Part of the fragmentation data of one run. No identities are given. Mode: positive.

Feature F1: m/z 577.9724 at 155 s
390.2201 0.08
380.2365 0.22
283.1829 0.19
283.1458 0.08
252.1396 0.15
244.1342 0.11
226.1238 0.21
195.1175 0.15
186.1285 0.09
167.1216 0.11
155.0851 0.87
129.1052 0.34
128.0924 0.08
127.0896 1.00
126.0580 0.20
110.0741 0.10
98.0627 0.10
70.0674 0.25

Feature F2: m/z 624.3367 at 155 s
622.0409 1.00
540.0160 0.11
380.2361 0.21
283.1826 0.19
283.1467 0.07
252.1402 0.15
244.1345 0.12
226.1236 0.12
195.1171 0.09
186.1282 0.10
185.0958 0.06
157.1011 0.15
155.0850 0.73
147.0798 0.06
129.1053 0.31
127.0895 0.59
126.0579 0.12
70.0673 0.16

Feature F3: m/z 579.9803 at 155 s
380.2361 0.25
283.1830 0.20
283.1469 0.10
252.1396 0.16
244.1345 0.11
234.1503 0.09
226.1242 0.20
195.1172 0.16
186.1279 0.12
167.1213 0.11
156.0879 0.10
155.0850 0.91
129.1052 0.36
128.0929 0.07
127.0896 1.00
126.0580 0.19
98.0626 0.10
70.0674 0.25

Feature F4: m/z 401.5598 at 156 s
254.1675 0.33
203.1077 0.16
196.1183 0.12
195.1161 0.32
185.1082 0.41
176.1244 0.11
155.0853 0.14
140.0833 0.10
136.0788 0.15
129.1047 0.15
127.0891 0.51
120.0824 0.17
115.0898 0.19
112.0904 0.17
110.0740 1.00
84.0823 0.12
84.0471 0.12
70.0674 0.72

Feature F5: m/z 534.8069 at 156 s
526.3099 0.15
477.2924 0.18
457.7677 0.12
381.2408 0.11
380.2381 0.49
349.1951 0.12
283.1833 0.32
252.1402 0.23
244.1351 0.37
195.1175 0.25
186.1283 0.11
167.1221 0.13
155.0853 1.00
129.1055 0.15
127.0898 0.74
126.0581 0.27
98.0627 0.13
70.0675 0.18

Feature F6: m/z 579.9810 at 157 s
477.2893 0.08
380.2362 0.26
283.1834 0.18
283.1473 0.11
252.1400 0.17
244.1354 0.09
234.1502 0.09
226.1237 0.20
195.1175 0.15
186.1290 0.12
167.1217 0.09
156.0881 0.10
155.0852 0.97
129.1055 0.39
127.0897 1.00
126.0584 0.20
98.0625 0.08
70.0674 0.24

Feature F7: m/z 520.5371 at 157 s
477.2889 0.13
380.2363 0.35
371.7055 0.14
323.1792 0.12
283.1833 0.33
283.1469 0.17
252.1403 0.12
245.1196 0.18
226.1235 0.27
195.1173 0.22
186.1280 0.27
167.1216 0.15
155.0851 0.80
129.1057 0.49
127.0898 1.00
126.0582 0.28
98.0628 0.21
70.0674 0.53

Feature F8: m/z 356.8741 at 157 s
349.1946 0.46
283.1831 0.20
252.1406 0.60
244.1349 0.80
224.1445 0.13
195.1175 0.32
186.1284 0.31
167.1218 0.21
155.0853 1.00
147.0803 0.41
130.0530 0.17
129.1056 0.70
127.0896 0.62
126.0584 0.24
110.0746 0.24
98.0623 0.20
84.0830 0.12
70.0675 0.59

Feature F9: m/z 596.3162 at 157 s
477.2924 0.35
409.7324 0.40
380.2379 1.00
283.1834 0.84
273.1260 0.52
245.1193 0.64
244.1350 0.65
226.1244 0.34
216.1032 0.99
195.1178 0.40
185.0963 0.33
157.1010 0.84
155.0855 0.56
129.1055 0.57
127.0899 0.53
126.0582 0.47
105.0687 0.33
70.0672 0.42

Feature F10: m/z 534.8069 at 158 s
526.3101 0.16
477.2925 0.19
457.7684 0.12
381.2412 0.11
380.2381 0.51
349.1951 0.12
283.1832 0.33
252.1401 0.25
244.1352 0.38
195.1174 0.25
186.1284 0.11
167.1221 0.14
155.0853 1.00
129.1055 0.16
127.0897 0.77
126.0582 0.29
98.0628 0.14
70.0675 0.18

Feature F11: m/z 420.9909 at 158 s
341.1926 0.55
324.1736 0.15
282.1622 0.18
254.1671 0.69
244.1348 0.58
237.1401 0.22
226.1237 0.19
195.1177 0.63
194.1340 0.18
185.1075 0.77
167.1218 0.19
155.0853 0.33
147.0802 0.21
127.0898 0.84
126.0590 0.14
115.0897 0.32
112.0898 0.30
70.0675 1.00

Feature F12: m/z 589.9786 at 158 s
380.2371 0.34
283.1837 0.31
283.1472 0.27
252.1410 0.17
245.1373 0.14
244.1346 1.00
226.1241 0.42
198.1282 0.16
195.1174 0.17
185.0968 0.28
157.1007 0.57
155.0851 0.79
147.0801 0.36
129.1054 0.35
127.0899 0.70
126.0582 0.20
115.0892 0.15
70.0675 0.42

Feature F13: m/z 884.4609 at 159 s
884.4605 0.84
876.4498 0.05
875.9496 0.05
792.9194 0.05
792.4144 0.06
763.4001 0.07
762.8974 0.09
749.4100 0.05
692.3878 0.04
467.2716 0.10
380.2375 0.10
354.1859 0.05
283.1837 0.08
245.1380 0.12
244.1349 1.00
185.0966 0.17
157.1011 0.23
147.0801 0.13

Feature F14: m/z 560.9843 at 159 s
560.9843 0.45
407.2379 0.63
380.2371 0.51
349.1962 0.29
310.1835 0.31
283.1833 0.50
283.1475 0.23
252.1406 0.40
244.1352 1.00
226.1231 0.31
213.1288 0.31
195.1178 0.37
155.0854 0.90
147.0797 0.32
129.1055 0.47
127.0897 0.71
126.0584 0.30
70.0673 0.39

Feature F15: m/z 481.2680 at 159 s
381.2397 0.16
380.2367 0.75
284.1845 0.11
283.1826 0.58
252.1399 0.20
244.1344 0.62
229.1598 0.13
195.1170 0.12
186.1279 0.28
185.0962 0.15
167.0855 0.17
157.1005 0.18
155.0849 0.79
147.0798 0.18
129.1050 0.40
127.0895 1.00
126.0575 0.10
70.0673 0.40

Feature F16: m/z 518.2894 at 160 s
380.2366 0.62
369.2320 0.24
335.1532 0.22
283.1821 0.50
283.1470 0.38
244.1347 0.76
226.1235 0.74
195.1169 0.35
186.1278 0.33
155.0851 0.72
136.0785 0.47
129.1049 0.64
127.0897 1.00
126.0576 0.38
115.0895 0.30
110.0741 0.81
98.0624 0.25
70.0673 0.99

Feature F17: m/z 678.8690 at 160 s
662.3739 0.22
565.3187 0.21
380.2351 0.38
283.1822 0.31
283.1470 0.34
252.1392 0.21
244.1345 1.00
226.1241 0.55
195.1172 0.15
186.1283 0.21
185.0958 0.40
157.1004 0.96
155.0849 0.80
147.0789 0.21
129.1051 0.62
127.0897 0.63
126.0573 0.20
70.0672 0.44

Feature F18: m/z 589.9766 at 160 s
380.2363 0.36
283.1828 0.33
283.1463 0.28
266.1181 0.18
252.1397 0.22
244.1346 0.71
226.1239 0.54
198.1279 0.19
195.1176 0.22
185.0962 0.23
157.1007 0.43
155.0851 0.98
147.0800 0.28
129.1052 0.47
127.0896 1.00
126.0581 0.24
115.0891 0.17
70.0675 0.46

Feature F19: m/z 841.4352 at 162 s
841.4352 1.00
817.4565 0.09
804.8975 0.07
804.3967 0.10
756.3699 0.16
755.8688 0.22
727.3594 0.08
720.4066 0.10
663.3295 0.09
623.3538 0.13
574.3367 0.09
504.2493 0.09
477.2841 0.16
380.2313 0.27
283.1782 0.11
245.1336 0.10
244.1308 0.77
147.0776 0.12

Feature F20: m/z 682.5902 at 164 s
623.3354 0.18
477.2692 0.18
380.2196 0.51
283.1696 0.40
283.1340 0.24
252.1288 0.19
244.1239 1.00
226.1140 0.41
195.1082 0.20
186.1201 0.22
185.0881 0.29
157.0940 0.77
155.0783 0.66
147.0733 0.23
129.0996 0.47
127.0841 0.48
126.0525 0.24
70.0644 0.38

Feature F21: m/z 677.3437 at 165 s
477.2699 0.10
380.2198 0.28
349.1798 0.12
283.1701 0.22
283.1347 0.13
252.1294 0.24
244.1241 0.47
226.1138 0.21
195.1087 0.20
167.1142 0.11
157.0936 0.21
155.0785 1.00
147.0734 0.12
129.0996 0.23
127.0841 0.71
126.0526 0.25
98.0583 0.09
70.0643 0.20

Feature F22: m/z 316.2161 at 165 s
203.1362 0.10
199.1766 0.30
120.0785 0.05
110.0690 0.11
87.0983 0.05
86.0950 1.00

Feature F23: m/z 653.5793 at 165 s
477.2664 0.21
380.2196 0.53
323.1638 0.19
283.1705 0.34
283.1335 0.42
252.1290 0.26
244.1246 0.22
226.1139 0.69
198.1194 0.27
195.1088 0.31
186.1196 0.24
157.0940 0.36
155.0783 1.00
129.0995 0.68
127.0838 0.80
126.0526 0.45
98.0585 0.18
70.0639 0.49

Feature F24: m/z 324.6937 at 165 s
305.1527 0.12
251.1589 0.26
232.1377 0.30
225.1669 0.18
194.0861 0.09
175.1154 0.13
166.0836 0.09
157.1063 0.11
152.0797 0.09
140.0780 0.19
120.0780 0.42
116.0668 0.11
115.0840 0.15
112.0854 0.27
110.0697 1.00
86.0950 0.10
83.0593 0.12
70.0637 0.27

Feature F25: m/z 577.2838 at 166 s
500.7513 0.17
500.2504 0.27
487.2440 0.11
451.7267 0.14
403.7037 0.10
403.2024 0.24
354.6783 0.10
349.1726 0.12
283.1282 0.11
252.1241 0.25
226.1094 0.22
198.1157 0.09
195.1045 0.16
155.0752 1.00
127.0815 0.74
126.0498 0.18
98.0562 0.09
70.0628 0.19

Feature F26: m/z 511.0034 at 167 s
380.2117 0.23
349.1735 0.22
283.1643 0.21
283.1300 0.14
252.1247 0.30
244.1190 0.43
226.1098 0.26
195.1050 0.27
186.1163 0.16
167.1109 0.20
155.0752 1.00
147.0707 0.12
129.0973 0.29
127.0815 0.81
126.0503 0.32
115.0825 0.25
98.0567 0.23
70.0632 0.55

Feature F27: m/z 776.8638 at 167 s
776.8613 0.47
639.2927 0.31
623.3248 0.24
598.7964 0.26
574.3066 0.28
477.2595 0.44
380.2133 0.63
283.1650 0.45
283.1292 0.57
252.1240 0.38
244.1194 0.69
226.1091 0.84
195.1045 0.31
155.0754 1.00
129.0969 0.70
127.0816 0.72
126.0499 0.64
70.0632 0.45

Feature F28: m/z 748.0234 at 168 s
536.5721 0.12
504.5562 0.13
504.2218 0.19
477.2546 0.13
380.2100 0.27
341.1664 0.22
283.1628 0.18
283.1263 0.22
252.1226 0.30
244.1180 0.23
226.1082 0.30
195.1042 0.24
167.1102 0.13
155.0743 1.00
129.0965 0.29
127.0809 0.76
126.0493 0.29
70.0625 0.29

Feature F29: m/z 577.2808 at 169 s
500.2482 0.12
403.2000 0.14
380.2099 0.20
283.1637 0.13
283.1281 0.17
252.1233 0.22
244.1182 0.22
226.1078 0.31
203.0929 0.26
195.1039 0.20
186.1144 0.11
167.1103 0.11
155.0743 1.00
129.0960 0.20
127.0808 0.71
126.0492 0.22
98.0559 0.11
70.0623 0.30

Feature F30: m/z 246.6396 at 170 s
232.1302 1.00
215.1054 0.14
197.0954 0.41
175.1109 0.19
173.0850 0.31
172.1007 0.13
158.0858 0.30
155.0757 0.14
152.0753 0.12
140.0757 0.41
127.0830 0.12
120.0760 0.72
116.0661 0.22
115.0825 0.43
112.0822 0.32
95.0573 0.20
86.0935 0.64
70.0626 0.28

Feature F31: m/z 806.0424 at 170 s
477.2585 0.34
380.2141 0.62
283.1649 0.38
283.1281 0.59
266.1019 0.26
252.1232 0.32
244.1196 0.54
226.1095 0.75
204.0784 0.22
198.1165 0.19
195.1044 0.34
157.0909 0.24
155.0752 1.00
129.0971 0.49
127.0815 0.71
126.0500 0.65
115.0817 0.23
70.0629 0.51

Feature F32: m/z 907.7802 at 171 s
907.7798 1.00
817.4382 0.18
762.8625 0.11
720.3868 0.22
623.3363 0.22
599.3111 0.17
598.8115 0.23
477.2701 0.15
457.7479 0.20
380.2203 0.36
283.1704 0.19
283.1346 0.15
244.1242 0.82
226.1144 0.19
185.0882 0.20
157.0938 0.26
155.0783 0.16
127.0840 0.11

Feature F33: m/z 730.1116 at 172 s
380.2202 0.21
331.1551 0.15
283.1705 0.12
283.1352 0.10
252.1293 0.18
245.1272 0.13
244.1245 1.00
226.1147 0.14
195.1088 0.18
167.1151 0.10
157.0941 0.11
155.0786 0.60
147.0736 0.25
129.0999 0.10
127.0844 0.37
126.0526 0.18
98.0587 0.10
70.0644 0.19

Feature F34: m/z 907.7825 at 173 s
907.7828 1.00
817.4358 0.21
762.8651 0.21
720.3877 0.24
623.3373 0.28
598.8116 0.28
477.2702 0.23
457.7489 0.22
380.2200 0.56
283.1706 0.33
283.1349 0.30
244.1244 0.97
226.1141 0.35
185.0889 0.28
157.0943 0.45
155.0786 0.29
129.0999 0.18
70.0644 0.18

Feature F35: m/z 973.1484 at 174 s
973.1459 0.41
921.7917 0.18
921.4576 0.13
477.2703 0.16
380.2217 0.34
349.1799 0.19
283.1711 0.17
283.1353 0.28
252.1302 0.38
244.1251 0.56
226.1151 0.30
195.1100 0.22
157.0940 0.20
155.0790 1.00
129.1000 0.14
127.0845 0.54
126.0524 0.19
70.0645 0.18

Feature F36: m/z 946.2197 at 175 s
946.2194 0.28
885.4481 0.28
885.1157 0.34
884.7818 0.27
786.4016 0.26
694.3744 0.39
380.2217 0.68
283.1713 0.42
283.1355 0.57
252.1302 0.26
244.1251 0.45
226.1148 1.00
185.0889 0.48
157.0945 0.84
155.0790 0.51
129.0996 0.31
127.0847 0.30
70.0646 0.38

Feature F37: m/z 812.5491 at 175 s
477.2674 0.32
380.2208 0.75
283.1708 0.44
283.1354 0.67
266.1090 0.34
252.1300 0.32
226.1146 1.00
198.1200 0.31
195.1093 0.37
185.0883 0.27
167.1149 0.21
157.0944 0.59
155.0788 0.87
129.1001 0.44
127.0847 0.58
126.0531 0.49
115.0854 0.25
70.0646 0.49

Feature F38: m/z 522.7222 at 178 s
504.2033 0.09
494.2346 0.14
493.2348 0.57
476.2053 0.15
358.1719 0.32
341.1444 0.12
279.0889 0.13
249.1516 0.09
248.0800 0.16
244.1279 0.10
231.0538 0.21
213.0415 0.11
199.1115 0.15
185.0484 0.10
137.0747 0.10
136.0710 1.00
133.0563 0.36
86.0939 0.10

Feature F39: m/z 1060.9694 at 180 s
1060.9672 0.88
973.4441 0.26
973.1052 0.29
885.0659 0.21
451.2320 0.49
380.2001 0.26
354.1526 0.46
341.1558 0.26
297.1328 0.29
283.1193 0.35
252.1159 0.36
244.1115 0.51
226.1023 1.00
157.0855 0.33
155.0705 1.00
127.0773 0.46
115.0791 0.20
70.0606 0.28

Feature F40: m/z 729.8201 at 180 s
451.2316 0.22
380.1990 0.26
354.1516 0.24
341.1560 0.20
297.1329 0.22
283.1195 0.27
252.1145 0.22
244.1111 0.34
226.1019 1.00
198.1096 0.26
195.0979 0.22
157.0855 0.33
155.0701 0.68
129.0926 0.24
127.0770 0.47
126.0458 0.20
115.0780 0.28
70.0604 0.46

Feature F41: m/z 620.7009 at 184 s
539.9835 0.51
477.9733 0.26
412.1675 0.32
409.1575 0.30
354.1629 0.30
328.1009 0.34
294.1339 0.26
283.1303 0.35
226.1108 1.00
181.0545 0.26
169.0914 0.35
157.0913 0.28
148.0550 0.31
141.0965 0.29
115.0823 0.37
86.0939 0.73
84.0419 0.37
70.0633 0.66

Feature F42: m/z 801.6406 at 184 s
786.3858 0.27
786.0519 0.24
656.6622 0.27
656.3245 0.49
655.9920 0.37
514.2307 0.25
451.2482 0.27
354.1633 0.41
283.1295 0.28
252.1256 0.26
244.1205 0.25
226.1102 1.00
198.1168 0.24
195.1057 0.25
155.0762 0.73
127.0823 0.39
126.0501 0.26
70.0631 0.42

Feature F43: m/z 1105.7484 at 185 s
1089.0287 0.27
1088.5249 0.63
1088.0223 1.00
1087.5203 0.75
1072.8345 0.31
1072.5031 0.33
940.4590 0.23
939.9536 0.49
939.4529 0.59
922.3647 0.41
843.7383 0.30
843.4034 0.38
843.0671 0.23
380.1793 0.27
354.1634 0.67
226.1110 0.61
155.0758 0.36
127.0815 0.23

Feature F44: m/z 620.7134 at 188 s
558.0114 0.34
540.0032 1.00
477.9865 0.35
455.1748 0.31
444.2093 0.33
412.1809 0.26
409.1709 0.32
360.1024 0.28
345.1393 0.31
340.1488 0.28
328.1125 0.31
312.1532 0.27
294.1429 0.32
245.0752 0.55
227.0662 0.28
199.0694 0.30
181.0596 0.36
86.0966 0.90

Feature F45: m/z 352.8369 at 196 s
310.1551 0.06
277.1397 0.06
225.0975 0.23
208.0724 0.05
207.0865 0.06
197.1030 0.12
167.0916 0.05
152.0809 0.10
140.0804 0.06
120.0803 0.24
112.0861 0.06
111.0744 0.09
110.0710 1.00
83.0596 0.04
70.0652 0.16

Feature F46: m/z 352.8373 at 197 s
324.1513 0.06
310.1539 0.10
277.1395 0.10
242.1245 0.05
225.0982 0.26
208.0690 0.05
207.0864 0.06
197.1019 0.13
179.0915 0.08
167.0928 0.05
152.0820 0.12
120.0803 0.30
115.0863 0.04
112.0876 0.11
111.0730 0.05
110.0710 1.00
93.0459 0.07
70.0657 0.11

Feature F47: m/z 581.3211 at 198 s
529.3097 0.11
424.2655 0.07
358.2122 0.11
335.2057 0.08
327.2136 0.28
310.1878 0.12
309.6881 0.32
295.6921 0.08
280.1360 0.13
279.1330 1.00
266.1466 0.07
261.1622 0.41
247.1662 0.20
214.1269 0.16
213.1379 0.08
197.1021 0.10
195.1115 0.08
70.0658 0.16

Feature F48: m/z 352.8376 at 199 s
324.1534 0.05
310.1558 0.10
301.1504 0.04
277.1397 0.07
225.0977 0.23
208.0698 0.04
207.0904 0.05
197.1031 0.12
179.0935 0.07
167.0910 0.04
152.0806 0.09
120.0805 0.31
112.0867 0.11
111.0736 0.06
110.0712 1.00
93.0444 0.05
83.0608 0.04
70.0650 0.09

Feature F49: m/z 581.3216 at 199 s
529.3099 0.11
521.3125 0.07
424.2634 0.12
358.7170 0.16
358.2130 0.18
327.2136 0.30
310.1872 0.17
309.6890 0.40
299.2194 0.10
280.1358 0.24
279.1335 1.00
266.1504 0.10
261.1630 0.47
247.1651 0.10
214.1297 0.19
213.1401 0.09
199.1428 0.08
70.0666 0.14

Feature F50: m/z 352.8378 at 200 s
324.1543 0.05
310.1555 0.08
277.1410 0.08
242.1242 0.04
225.0981 0.26
208.0703 0.04
207.0889 0.06
197.1023 0.12
179.0918 0.06
167.0915 0.04
157.1078 0.05
152.0820 0.07
120.0808 0.33
112.0872 0.10
111.0737 0.08
110.0714 1.00
93.0452 0.04
70.0655 0.12

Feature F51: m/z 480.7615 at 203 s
473.2364 0.31
392.2369 0.24
391.2307 0.99
389.2166 0.49
376.1856 0.68
363.2363 0.31
294.1799 0.49
292.1655 0.48
279.1321 1.00
266.1852 0.22
197.1283 0.27
196.1159 0.27
195.1119 0.90
182.1223 0.26
169.1333 0.39
167.1171 0.27
126.0550 0.59
70.0658 0.56

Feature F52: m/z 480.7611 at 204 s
474.2437 0.29
473.2357 0.33
460.2905 0.29
392.2353 0.35
391.2336 0.94
389.2164 0.48
376.1861 0.92
363.2365 0.31
294.1794 0.57
292.1635 0.35
279.1340 1.00
197.1270 0.38
195.1123 0.74
182.1220 0.28
169.1341 0.33
167.1176 0.39
126.0543 0.45
70.0656 0.62

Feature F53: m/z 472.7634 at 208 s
460.2519 0.40
432.2581 0.26
405.2494 0.24
389.2148 0.34
363.2025 0.36
292.1649 0.27
280.1381 0.21
279.1330 1.00
266.1477 0.24
213.1233 0.34
211.1425 0.16
195.1124 0.71
181.1149 0.15
167.1180 0.29
126.0543 0.32
120.0802 0.39
98.0599 0.20
70.0653 0.51

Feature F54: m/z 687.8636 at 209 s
687.8633 1.00
632.3241 0.03
631.8239 0.04
631.3237 0.06
618.3082 0.06
497.2552 0.03
496.7546 0.03
481.2846 0.05
480.2807 0.16
434.2299 0.05
383.2267 0.06
358.1860 0.03
286.1750 0.03
268.1391 0.06
252.1344 0.03
229.1542 0.12
155.0823 0.03
70.0656 0.05

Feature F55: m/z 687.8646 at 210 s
687.8641 1.00
631.8216 0.06
631.3223 0.08
618.3088 0.06
497.2595 0.03
496.7498 0.04
481.2836 0.06
480.2799 0.17
434.7332 0.03
434.2329 0.07
383.2268 0.06
367.1953 0.03
286.1773 0.04
268.1386 0.08
252.1339 0.05
229.1536 0.10
155.0811 0.03
70.0659 0.04

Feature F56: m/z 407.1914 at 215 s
383.6881 0.12
381.1947 0.09
324.6536 0.06
324.1547 0.09
310.1553 0.14
277.1400 0.11
225.0976 0.24
197.1036 0.06
182.0797 0.10
165.0538 0.29
147.0431 0.08
136.0763 0.46
129.1010 0.07
120.0812 0.38
119.0492 0.09
112.0858 0.08
110.0713 1.00
70.0662 0.16

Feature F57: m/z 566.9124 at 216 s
505.7490 0.11
446.2162 0.11
398.1931 0.06
397.6882 0.15
324.6506 0.07
324.1513 0.06
310.1570 0.07
225.0977 0.21
217.1339 0.14
207.0850 0.06
197.1037 0.15
163.0704 0.13
145.0611 0.14
137.0808 0.07
136.0750 1.00
119.0508 0.10
110.0713 0.50
106.0491 0.16

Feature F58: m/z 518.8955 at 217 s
505.7476 0.09
446.7181 0.08
446.2124 0.10
397.6878 0.16
384.1917 0.09
383.6882 0.15
310.1537 0.07
297.1063 0.07
251.1021 0.08
225.0980 0.14
217.1326 0.12
182.0813 0.32
165.0543 0.31
137.0792 0.08
136.0758 1.00
120.0815 0.12
119.0486 0.14
110.0713 0.44

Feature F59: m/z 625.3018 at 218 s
623.0303 0.26
622.0258 1.00
558.0151 0.07
540.0047 0.16
477.9882 0.05
393.9698 0.04
336.1549 0.05
310.2120 0.07
279.1342 0.19
197.1288 0.04
155.0810 0.05
136.0756 0.07
127.0869 0.06

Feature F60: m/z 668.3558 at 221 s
649.3303 0.16
587.2795 0.12
548.2658 0.10
547.7637 0.24
499.2393 0.10
450.7151 0.16
292.1650 0.21
279.1339 0.16
230.1128 0.49
219.1490 0.19
195.1126 0.18
173.0919 1.00
155.0812 0.25
136.0755 0.16
127.0865 0.12
126.0549 0.16
120.0808 0.15
70.0657 0.13

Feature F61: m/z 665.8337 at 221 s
649.3337 0.14
587.2802 0.12
552.2808 0.07
547.7654 0.09
389.2146 0.13
292.1651 0.21
279.1336 0.10
247.1430 0.07
230.1131 0.47
219.1488 0.14
195.1126 0.17
173.0917 1.00
155.0814 0.21
136.0757 0.18
127.0865 0.11
126.0556 0.10
120.0810 0.11
70.0658 0.09

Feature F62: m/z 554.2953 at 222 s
486.2682 0.22
473.2379 0.24
458.2740 0.18
390.2199 0.23
389.2173 1.00
376.1858 0.60
361.2225 0.23
292.1648 0.48
280.1371 0.18
279.1333 0.92
244.1391 0.21
219.1489 0.47
195.1125 0.77
181.1154 0.43
167.1174 0.16
126.0545 0.24
120.0806 0.56
70.0655 0.27

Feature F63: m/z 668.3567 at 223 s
649.3345 0.14
587.2798 0.11
548.2661 0.10
547.7650 0.20
499.2398 0.13
389.2165 0.12
292.1652 0.22
247.1428 0.11
230.1134 0.50
219.1493 0.19
195.1121 0.23
173.0921 1.00
155.0816 0.25
136.0757 0.30
127.0865 0.12
126.0548 0.19
120.0812 0.13
70.0654 0.12

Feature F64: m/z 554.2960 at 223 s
486.2689 0.20
473.2379 0.25
458.2744 0.18
390.2199 0.26
389.2175 1.00
376.1859 0.57
361.2234 0.25
292.1651 0.48
280.1367 0.18
279.1335 0.89
244.1400 0.16
219.1489 0.39
195.1129 0.82
181.1156 0.51
167.1179 0.16
126.0548 0.29
120.0810 0.59
70.0659 0.33

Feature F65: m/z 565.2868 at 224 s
486.2689 0.22
473.2381 0.27
458.2750 0.18
442.2185 0.21
390.2196 0.23
389.2178 1.00
377.1887 0.15
376.1859 0.60
361.2224 0.17
292.1651 0.48
279.1333 0.96
244.1408 0.17
219.1490 0.60
195.1128 0.64
181.1156 0.35
126.0550 0.22
120.0807 0.69
70.0660 0.24

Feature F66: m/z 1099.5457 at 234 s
857.4255 0.09
856.9351 0.11
856.4337 0.09
758.8792 0.05
758.3770 0.06
632.3008 0.11
614.2911 0.05
389.1821 0.15
372.1862 0.05
355.1623 0.06
354.1745 0.05
261.1218 0.04
245.1313 0.13
244.1290 1.00
233.1292 0.06
226.1174 0.07
204.0856 0.05
147.0762 0.15

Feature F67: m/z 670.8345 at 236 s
667.3417 0.17
664.8607 0.17
652.3464 0.17
570.2888 0.16
473.2376 0.28
458.2396 0.22
430.2434 0.22
376.1863 0.39
375.2025 0.18
331.1745 0.22
326.6752 0.18
323.1716 0.16
279.1334 0.20
278.1505 0.16
263.1389 1.00
195.1129 0.17
136.0758 0.21
70.0653 0.23

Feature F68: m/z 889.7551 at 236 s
858.4127 0.06
857.4119 0.11
632.3023 0.08
614.2917 0.12
486.2335 0.06
390.1843 0.08
389.1809 0.31
355.1609 0.23
278.1495 0.07
261.1234 0.10
245.1322 0.11
244.1291 1.00
233.1290 0.10
227.1028 0.12
226.1186 0.16
183.1494 0.06
147.0767 0.17
136.0755 0.12

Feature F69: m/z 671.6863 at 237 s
665.3647 0.13
664.8641 0.17
574.2943 0.14
573.7924 0.15
473.2388 0.08
458.2395 0.06
430.2436 0.06
376.1877 0.11
326.6773 0.06
323.1714 0.20
295.1769 0.08
279.1327 0.09
264.1418 0.15
263.1390 1.00
226.1205 0.11
212.1389 0.11
136.0741 0.10
70.0662 0.16

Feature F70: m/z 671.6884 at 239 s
667.3469 0.11
665.3630 0.16
664.8616 0.14
573.7893 0.15
473.2392 0.15
430.2439 0.17
376.1880 0.33
331.1750 0.14
326.6747 0.16
323.1711 0.12
279.1338 0.18
264.1426 0.23
263.1387 1.00
212.1389 0.19
195.1118 0.15
155.0813 0.15
136.0754 0.17
70.0655 0.25

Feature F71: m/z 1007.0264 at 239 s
1007.0255 1.00
862.4015 0.03
846.4291 0.03
846.0996 0.03
585.2999 0.07
389.1790 0.04
366.1412 0.04
323.1716 0.05
263.1386 0.19
233.1293 0.03
226.1189 0.04
204.0882 0.07
186.0762 0.03
183.1489 0.03
168.0646 0.05
138.0557 0.10
136.0732 0.03
126.0541 0.03

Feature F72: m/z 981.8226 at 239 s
856.9392 0.10
856.4365 0.08
758.8753 0.04
758.3840 0.06
505.2518 0.06
504.2433 0.32
487.2153 0.05
389.1797 0.07
355.1607 0.11
280.1353 0.13
279.1335 1.00
227.1212 0.05
226.1183 0.37
211.1454 0.04
204.0859 0.05
138.0548 0.05
136.0754 0.07
70.0658 0.06

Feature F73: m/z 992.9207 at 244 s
884.3543 0.13
798.3139 0.17
699.2439 0.26
550.3188 0.17
529.3412 0.30
528.3373 1.00
455.1762 0.21
423.2968 0.26
318.2036 0.14
310.2133 0.64
282.2169 0.14
245.0771 0.14
219.1338 0.68
213.1589 0.21
211.1445 0.52
185.1645 0.14
183.1492 0.33
86.0972 0.19

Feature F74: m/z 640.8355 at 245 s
585.3053 0.12
534.3103 0.08
533.3080 0.19
505.3130 0.10
462.2731 0.08
436.2564 0.07
434.2774 0.06
334.0648 0.08
333.0623 0.87
323.1714 0.18
264.1418 0.17
263.1391 1.00
233.1287 0.10
226.1186 0.11
212.1393 0.10
166.0857 0.06
136.0761 0.08
70.0656 0.13

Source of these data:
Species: Homo sapiens
Acquired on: maXis
Preparation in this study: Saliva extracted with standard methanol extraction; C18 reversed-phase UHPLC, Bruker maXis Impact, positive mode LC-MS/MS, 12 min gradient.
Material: saliva
Time: time point 6
Extract: methanol
Title: SEED - Saliva Metabolomics
